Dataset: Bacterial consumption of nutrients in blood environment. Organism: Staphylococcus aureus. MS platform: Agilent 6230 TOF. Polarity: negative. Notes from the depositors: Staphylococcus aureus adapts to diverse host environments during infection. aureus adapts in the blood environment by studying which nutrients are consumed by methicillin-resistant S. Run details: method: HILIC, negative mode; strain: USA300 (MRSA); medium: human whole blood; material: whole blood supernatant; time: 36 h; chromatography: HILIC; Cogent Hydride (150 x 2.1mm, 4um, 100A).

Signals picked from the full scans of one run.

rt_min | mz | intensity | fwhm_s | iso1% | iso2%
2.51 | 568.267 | 8.5e3 | 10 | - | -
2.51 | 240.932 | 8.0e3 | 10 | - | -
2.51 | 653.293 | 8.0e3 | 11 | - | -
2.51 | 284.042 | 7.1e3 | 16 | - | -
2.51 | 511.210 | 7.1e3 | 14 | - | -
2.51 | 998.641 | 7.1e3 | 19 | - | -
2.51 | 283.134 | 7.0e3 | 41 | - | -
2.51 | 1039.683 | 6.9e3 | 14 | - | -
2.52 | 457.119 | 2.6e4 | 23 | 34 | -
2.52 | 1011.653 | 2.1e4 | 24 | 81 | 41
2.52 | 265.145 | 1.9e4 | 38 | - | -
2.52 | 635.056 | 1.9e4 | 91 | 40 | -
2.52 | 213.008 | 1.5e4 | 7 | - | -
2.52 | 157.016 | 1.3e4 | 9 | - | -
2.52 | 252.019 | 1.3e4 | 44 | - | -
2.52 | 171.055 | 1.2e4 | 17 | - | -
2.52 | 378.909 | 1.1e4 | 9 | - | -
2.52 | 278.027 | 1.1e4 | 7 | - | -
2.52 | 238.979 | 1.1e4 | 21 | - | -
2.52 | 772.224 | 1.1e4 | 9 | - | -
2.52 | 555.207 | 9.9e3 | 18 | - | -
2.52 | 275.020 | 9.9e3 | 18 | - | -
2.52 | 445.072 | 9.4e3 | 7 | - | -
2.52 | 674.252 | 7.8e3 | 6 | - | -
2.52 | 126.986 | 7.3e3 | 14 | - | -
2.52 | 539.221 | 7.1e3 | 19 | - | -
2.52 | 612.294 | 6.7e3 | 11 | - | -
2.52 | 295.126 | 6.4e3 | 7 | - | -
2.54 | 503.163 | 3.9e4 | 9 | - | -
2.54 | 576.268 | 3.6e4 | 11 | 37 | -
2.54 | 521.218 | 2.9e4 | 14 | - | -
2.54 | 294.925 | 2.8e4 | 34 | - | -
2.54 | 757.485 | 2.2e4 | 23 | - | -
2.54 | 192.952 | 2.2e4 | 14 | - | -
2.54 | 478.288 | 2.1e4 | 12 | 42 | -
2.54 | 475.110 | 2.0e4 | 24 | 40 | -
2.54 | 565.122 | 2.0e4 | 23 | 44 | -
2.54 | 509.201 | 1.9e4 | 39 | 33 | -
2.54 | 559.174 | 1.8e4 | 23 | - | -
2.54 | 219.958 | 1.7e4 | 10 | - | -
